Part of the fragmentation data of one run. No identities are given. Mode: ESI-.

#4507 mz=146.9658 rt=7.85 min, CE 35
[61.9881] 100

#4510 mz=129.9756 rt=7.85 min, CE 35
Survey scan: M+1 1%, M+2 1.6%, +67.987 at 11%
[61.9881] 100

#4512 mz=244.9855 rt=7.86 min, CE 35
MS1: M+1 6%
[180.9891] 100
[68.9953] 10
[170.9707] 4
[64.9372] 4
[125.0204] 4
[96.8895] 4
[64.8874] 4
[216.9042] 4
[131.0321] 4

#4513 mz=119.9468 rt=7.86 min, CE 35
[61.9881] 100
[98.3284] 7
[85.4998] 6
[116.3593] 6
[106.5031] 6
[112.1411] 6
[88.7228] 6
[61.3196] 5

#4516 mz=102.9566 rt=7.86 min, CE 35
[92.1332] 100
[55.0590] 99
[51.8400] 91
[69.2686] 87
[70.2109] 86
[53.8697] 86

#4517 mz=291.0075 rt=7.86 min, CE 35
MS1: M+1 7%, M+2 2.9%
[186.9985] 100
[166.9922] 68
[207.0044] 34
[116.9953] 31
[61.9879] 19
[182.9868] 10
[97.0365] 9
[274.7308] 8
[195.2132] 8
[189.0752] 8
[178.8063] 8
[88.0197] 7
[200.0836] 7
[126.9598] 7
[160.0933] 7
[54.9595] 6

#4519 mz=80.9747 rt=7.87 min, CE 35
[70.9307] 100
[53.0683] 85
[73.9212] 80
[59.0860] 80
[59.9080] 77
[65.0259] 74
[63.9191] 73
[55.0539] 70
[50.9390] 70
[57.0742] 70
[70.0361] 68
[72.9218] 66
[55.0072] 65
[77.9939] 65
[73.8960] 64
[63.9893] 63
[54.9112] 63
[78.9697] 62

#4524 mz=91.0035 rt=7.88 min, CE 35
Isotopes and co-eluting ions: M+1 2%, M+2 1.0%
[53.4736] 100
[57.0769] 98

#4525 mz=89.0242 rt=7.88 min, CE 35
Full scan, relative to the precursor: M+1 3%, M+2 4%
[89.0241] 100
[69.0804] 15
[68.9142] 14
[63.6043] 13
[51.4749] 13
[59.1663] 12
[60.7459] 12
[54.1527] 12
[57.7036] 12

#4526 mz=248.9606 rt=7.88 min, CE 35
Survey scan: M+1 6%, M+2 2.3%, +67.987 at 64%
[112.9853] 100
[136.9094] 13
[92.9195] 9
[81.9313] 5
[73.9134] 4
[77.0126] 4
[183.0304] 4
[202.0176] 4
[51.0284] 3

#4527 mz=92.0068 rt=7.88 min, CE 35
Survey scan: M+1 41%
[57.0246] 100
[54.8833] 98
[53.0713] 96
[64.2998] 94
[80.2128] 93
[75.3110] 89

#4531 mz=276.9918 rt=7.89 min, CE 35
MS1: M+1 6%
[192.9892] 100
[61.9880] 17
[212.9954] 6
[180.9415] 6
[95.9512] 5

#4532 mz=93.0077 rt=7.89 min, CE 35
[64.2168] 100
[81.2125] 96
[51.2829] 89
[88.7205] 83
[50.7079] 82

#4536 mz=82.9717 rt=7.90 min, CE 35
[60.5243] 100
[61.4931] 99
[76.3985] 92

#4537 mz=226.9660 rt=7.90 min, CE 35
[130.9834] 100
[142.9921] 99
[92.9955] 84
[162.9985] 53
[102.9883] 43
[158.9779] 42
[86.9934] 25
[188.0359] 16
[214.0544] 16
[189.8300] 15

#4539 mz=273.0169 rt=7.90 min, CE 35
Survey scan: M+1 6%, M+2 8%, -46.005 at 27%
[169.0081] 100
[61.9880] 64
[150.0049] 38
[92.9954] 34
[149.9757] 34
[232.0851] 31
[66.9923] 30
[60.0524] 25

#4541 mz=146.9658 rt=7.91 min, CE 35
[61.9881] 100

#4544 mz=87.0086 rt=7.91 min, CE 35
[77.1128] 100
[74.1572] 84

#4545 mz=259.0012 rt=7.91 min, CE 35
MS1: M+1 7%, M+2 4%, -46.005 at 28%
[102.9485] 100
[154.9922] 80
[146.9383] 71
[174.9983] 64
[58.9584] 32
[61.9879] 29
[191.9456] 15
[190.9284] 13
[170.8282] 10
[178.1302] 10
[64.9236] 9
[84.0955] 9

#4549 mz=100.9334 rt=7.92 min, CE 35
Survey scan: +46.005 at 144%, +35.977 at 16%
[81.7449] 100
[51.5971] 99
[52.0029] 93
[68.1497] 91
[51.9587] 89
[60.5828] 89
[99.3305] 88
[59.3724] 85
[54.0981] 84
[92.7149] 83
[64.2530] 76

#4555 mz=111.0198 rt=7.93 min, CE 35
[79.9570] 100
[67.2126] 78
[70.3218] 78
[56.4165] 76
[77.3718] 76
[67.1913] 72
[70.9578] 64

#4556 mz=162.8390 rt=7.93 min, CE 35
[162.8386] 100
[118.9920] 78
[149.9805] 59
[150.0027] 56
[61.9879] 56
[126.9671] 48
[149.9736] 46
[149.9874] 41
[102.0010] 40
[63.0412] 39

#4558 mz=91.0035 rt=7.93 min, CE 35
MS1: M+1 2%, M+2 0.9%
[54.9035] 100
[65.6369] 98
[53.4661] 90
[88.9345] 84
[51.8226] 83

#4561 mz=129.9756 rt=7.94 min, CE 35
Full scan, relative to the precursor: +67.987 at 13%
[61.9881] 100

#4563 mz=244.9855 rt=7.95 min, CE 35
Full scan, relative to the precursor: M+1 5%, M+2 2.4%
[180.9892] 100
[68.9953] 11
[61.9880] 7
[164.9094] 6
[235.8101] 5
[107.0276] 5
[50.9964] 5
[185.0604] 5
[142.9728] 5

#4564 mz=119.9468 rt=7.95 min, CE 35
[61.9881] 100
[94.1579] 5
[85.1136] 5
[75.8360] 4
[96.0301] 4
[87.5751] 4
[102.2059] 4

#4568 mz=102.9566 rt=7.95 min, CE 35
[88.6637] 100
[59.0135] 84
[90.8167] 81
[63.9731] 73
[57.4743] 69
[60.7220] 66

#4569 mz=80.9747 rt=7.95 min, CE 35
[67.4910] 100
[65.7171] 98
[68.5696] 98
[70.2479] 94
[76.3656] 94
[66.1897] 92
[62.1358] 90

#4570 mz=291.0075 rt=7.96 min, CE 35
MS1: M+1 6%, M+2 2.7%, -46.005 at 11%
[186.9985] 100
[166.9922] 58
[207.0048] 42
[116.9952] 26
[61.9881] 15
[92.9953] 10
[230.9886] 8
[181.1547] 8
[257.7765] 7
[279.8764] 7
[227.0116] 7
[192.2488] 7

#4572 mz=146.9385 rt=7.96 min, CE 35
[61.9881] 100

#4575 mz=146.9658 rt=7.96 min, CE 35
[61.9881] 100

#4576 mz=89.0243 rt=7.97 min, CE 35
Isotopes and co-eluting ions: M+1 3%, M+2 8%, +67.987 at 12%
[89.0241] 100
[62.9142] 15
[64.8308] 15
[50.5479] 15
[66.6588] 15
[58.2733] 14
[50.2694] 14
[51.7737] 14
[74.0996] 13
[71.6728] 12

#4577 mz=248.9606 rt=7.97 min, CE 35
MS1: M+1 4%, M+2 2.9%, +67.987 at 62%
[112.9853] 100
[92.9197] 9
[136.9091] 7
[124.8891] 4
[139.9864] 4
[125.0993] 4

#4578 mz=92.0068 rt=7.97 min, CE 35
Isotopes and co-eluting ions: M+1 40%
[64.4379] 100
[71.1529] 94

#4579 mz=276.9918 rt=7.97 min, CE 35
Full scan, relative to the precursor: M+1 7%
[192.9892] 100
[61.9880] 7
[162.9984] 5
[187.8821] 3
[52.0563] 3
[242.0574] 3

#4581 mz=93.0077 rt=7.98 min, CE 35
[55.4581] 100
[77.3127] 95
[82.2094] 93
[53.1046] 89
[52.2444] 87
[77.5390] 85

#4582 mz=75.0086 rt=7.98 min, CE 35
[75.0084] 100
[65.0707] 16
[70.8854] 16
[67.0451] 16

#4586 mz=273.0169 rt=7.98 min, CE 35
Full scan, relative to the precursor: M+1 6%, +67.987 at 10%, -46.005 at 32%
[169.0077] 100
[92.9953] 36
[128.9953] 33
[61.9880] 31
[265.1907] 28
[92.9673] 23
[189.0138] 22
[264.0920] 22
[132.8991] 22
[134.0473] 21
[108.0174] 21

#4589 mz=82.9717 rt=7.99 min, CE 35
[52.8156] 100
[73.2870] 92
[75.7317] 89
[59.6013] 85
[80.6207] 85
[51.7022] 79
[63.5955] 74

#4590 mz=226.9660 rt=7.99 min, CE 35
[130.9833] 100
[142.9925] 82
[92.9954] 62
[158.9781] 44
[102.9883] 39
[162.9984] 36
[150.0098] 17
[150.0027] 15
[149.9883] 13
[139.1122] 12
[101.0322] 12

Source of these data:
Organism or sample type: Vibrio cholerae
Acquired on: Thermo Fusion Orbitrap
Sample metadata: material: bacterial cells; strain: N16961 background; method: rp neg
Data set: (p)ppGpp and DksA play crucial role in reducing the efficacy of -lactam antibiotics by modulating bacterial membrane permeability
